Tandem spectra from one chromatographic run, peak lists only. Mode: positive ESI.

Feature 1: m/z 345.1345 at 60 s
132.043=27, 134.058=9, 136.074=11, 150.054=9, 151.061=12, 194.066=11, 242.093=8, 257.102=8
259.118=34, 284.113=51, 285.116=10, 302.124=23, 327.119=100, 328.122=15

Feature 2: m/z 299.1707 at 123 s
110.070=4, 110.095=3, 129.065=3, 136.081=5, 137.063=3, 153.098=4, 154.098=7, 164.079=4
171.112=5, 175.038=17, 182.090=3, 281.161=5, 297.143=3, 299.171=100

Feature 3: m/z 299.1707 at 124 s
110.069=4, 111.094=3, 136.080=3, 153.101=3, 154.097=5, 164.080=4, 171.114=6, 175.038=13
181.108=4, 182.090=4, 198.109=3, 213.130=4, 281.161=5, 299.171=100

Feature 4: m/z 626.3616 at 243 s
343.167=4, 344.169=7, 466.232=29, 467.241=19, 468.245=11, 469.248=3, 540.003=4, 541.010=13
559.015=3, 591.319=12, 592.320=5, 622.029=3, 623.030=100, 624.034=27

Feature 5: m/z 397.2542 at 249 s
171.114=4, 239.179=4, 263.082=6, 314.132=4, 395.240=14, 397.255=100

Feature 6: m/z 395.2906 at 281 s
147.081=5, 149.130=4, 161.096=7, 175.076=5, 212.105=4, 245.187=6, 254.116=6, 271.118=11
272.127=100, 273.132=10, 330.241=6, 359.271=6, 377.277=9, 393.219=5

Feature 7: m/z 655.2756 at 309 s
156.075=1, 177.055=3, 201.122=1, 249.169=1, 279.227=1, 381.157=1, 596.266=3, 597.270=1
652.319=1, 653.350=1, 655.277=100

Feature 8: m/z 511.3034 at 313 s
120.080=5, 136.074=11, 140.068=4, 219.149=7, 247.145=8, 263.137=7, 283.146=6, 308.262=4
335.159=4, 367.190=4, 509.286=17, 509.396=4, 511.305=100

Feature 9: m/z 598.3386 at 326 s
135.113=2, 146.060=20, 162.053=100, 163.057=12, 190.049=44, 191.054=4, 208.060=44, 209.063=8
337.262=2, 355.264=4, 356.270=3, 531.306=2, 559.292=3, 577.306=7

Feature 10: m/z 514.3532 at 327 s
120.081=5, 133.100=5, 395.180=5, 429.230=11, 447.251=6, 448.242=6, 465.247=8, 467.266=5
496.339=6, 511.296=8, 511.336=9, 512.271=5, 512.339=12, 514.353=100

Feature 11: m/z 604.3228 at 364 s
95.086=4, 140.066=5, 143.082=6, 214.047=100, 215.050=15, 216.054=4, 284.176=5, 285.185=4
289.190=6, 307.117=4, 413.267=52, 414.268=19, 602.435=4, 604.326=93

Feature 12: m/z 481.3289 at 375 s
104.105=9, 205.154=6, 463.301=7, 481.330=100

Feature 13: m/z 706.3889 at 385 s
593.308=3, 706.388=100

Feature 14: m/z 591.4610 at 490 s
293.211=11, 321.238=15, 322.244=5, 533.257=4, 591.461=100

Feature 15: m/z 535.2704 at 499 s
282.273=3, 405.206=3, 433.194=2, 434.247=3, 435.261=5, 437.276=2, 447.224=4, 463.279=3
507.275=7, 508.276=5, 509.261=3, 533.390=2, 535.271=100

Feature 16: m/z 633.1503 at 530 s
184.891=6, 207.026=5, 283.268=9, 329.241=5, 633.148=100

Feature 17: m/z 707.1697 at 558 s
90.975=2, 184.889=2, 200.950=3, 401.293=3, 427.324=3, 705.482=2, 707.170=100

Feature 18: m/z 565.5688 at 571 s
90.975=5, 158.961=13, 226.950=12, 281.296=10, 282.278=100, 283.284=20, 284.291=5, 299.304=17
309.323=22, 310.311=95, 311.313=21, 327.334=20, 328.344=5, 565.563=7

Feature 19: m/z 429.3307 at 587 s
90.976=19, 158.962=16, 184.888=7, 226.951=9, 311.298=2, 312.299=3, 427.301=9, 429.329=100

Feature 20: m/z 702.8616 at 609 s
90.977=6, 158.961=20, 200.951=19, 216.924=11, 226.951=100, 227.952=9, 362.849=6, 362.928=9
430.909=6, 578.508=19, 579.523=7, 671.379=17, 672.382=15, 677.456=8

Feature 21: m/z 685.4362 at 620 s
90.975=6, 158.964=14, 200.949=6, 216.922=41, 218.917=10, 226.951=40, 352.803=7, 352.892=6
485.355=9, 682.115=7, 682.468=9, 682.798=9, 683.455=10, 685.439=100

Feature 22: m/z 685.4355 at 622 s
140.072=6, 158.964=27, 190.920=5, 216.922=25, 218.922=7, 226.950=26, 284.910=6, 344.866=7
485.355=6, 682.121=16, 682.460=29, 682.799=19, 683.125=8, 685.434=100

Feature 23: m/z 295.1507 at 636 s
90.976=100, 158.963=22, 179.066=17, 186.222=5, 195.096=12, 226.949=12, 235.090=7, 237.110=9

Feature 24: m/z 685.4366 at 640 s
80.948=5, 90.975=10, 158.964=12, 197.072=3, 200.952=4, 216.922=31, 218.918=5, 226.951=35
243.936=4, 344.874=4, 683.432=6, 683.567=4, 685.436=100

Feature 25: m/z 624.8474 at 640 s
158.964=7, 200.952=3, 216.920=9, 218.920=3, 226.951=14, 331.953=2, 393.971=2, 455.987=3
475.999=3, 477.985=4, 540.006=10, 558.018=4, 622.029=100, 623.030=16

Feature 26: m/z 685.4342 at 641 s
80.948=3, 90.974=3, 158.964=8, 200.952=8, 206.895=6, 216.922=27, 218.920=8, 226.950=29
284.912=3, 343.231=3, 353.048=3, 627.577=4, 683.448=5, 685.437=100

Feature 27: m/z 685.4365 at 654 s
685.436=100

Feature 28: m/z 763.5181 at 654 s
98.069=3, 101.070=100, 102.072=7, 102.127=2, 158.965=3, 216.921=11, 218.918=4, 226.951=18
294.943=2, 352.895=3, 420.885=5, 422.879=2

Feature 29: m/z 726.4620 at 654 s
685.436=100, 686.440=48, 687.443=11

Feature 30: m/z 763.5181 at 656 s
90.975=3, 101.070=100, 102.073=11, 158.962=9, 216.923=22, 218.919=11, 226.950=66, 336.928=3
352.896=15, 354.895=7, 362.930=5, 420.884=8, 422.884=6, 430.913=5

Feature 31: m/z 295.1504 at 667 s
90.976=100, 158.964=23, 179.068=20, 226.952=15, 235.092=5, 237.108=16, 293.135=5

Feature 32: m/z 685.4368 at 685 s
90.977=2, 123.039=1, 158.965=2, 181.081=1, 216.921=6, 218.921=2, 226.951=5, 283.268=1
343.214=1, 352.896=1, 559.515=1, 683.427=2, 683.620=1, 685.436=100

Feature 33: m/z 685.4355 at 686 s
90.978=1, 158.965=2, 200.956=1, 213.012=1, 216.923=3, 218.919=2, 226.950=5, 237.112=1
343.222=2, 559.511=1, 683.437=3, 683.593=1, 683.636=3, 685.435=100

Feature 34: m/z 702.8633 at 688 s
90.976=5, 158.963=24, 200.950=2, 226.950=100, 227.956=4, 294.936=8, 362.926=15, 430.909=4

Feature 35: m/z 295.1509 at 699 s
90.976=100, 158.964=25, 179.065=10, 226.948=12, 235.092=8, 237.107=12, 293.135=4, 295.154=4

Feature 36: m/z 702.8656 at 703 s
90.976=8, 156.987=3, 158.963=20, 226.951=100, 227.958=4, 294.940=4, 362.927=22, 430.914=6

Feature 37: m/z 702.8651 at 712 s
90.976=7, 158.963=24, 226.951=100, 227.955=4, 294.937=4, 362.925=18, 430.913=4

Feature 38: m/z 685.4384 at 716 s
90.975=2, 155.063=1, 158.961=6, 216.920=5, 218.922=1, 226.949=7, 683.423=3, 683.629=4
685.435=100

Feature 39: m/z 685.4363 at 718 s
158.963=5, 165.048=2, 216.923=8, 218.919=1, 226.950=8, 228.952=2, 425.208=1, 682.428=2
683.592=2, 683.631=2, 685.437=100

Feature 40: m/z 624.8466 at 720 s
90.976=2, 158.962=9, 216.922=8, 218.920=3, 226.951=17, 352.895=2, 415.973=3, 475.995=3
477.986=5, 540.009=11, 541.009=2, 558.016=4, 622.030=100, 623.033=15

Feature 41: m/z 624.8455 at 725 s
158.963=4, 200.951=6, 216.923=5, 218.916=2, 226.952=6, 455.987=2, 475.999=2, 477.987=4
540.007=10, 558.016=4, 622.029=100, 623.034=17

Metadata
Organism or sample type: Mus musculus
Mass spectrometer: maXis
Sample: sex: male; health: healthy; material: feces; extract: 50% methanol; time: day 10; method: C18 reverse phase, positive ESI, Bruker maXis Impact; treatment: Salmonella infection
Project: SEED - Mouse Fecal Samples
Repository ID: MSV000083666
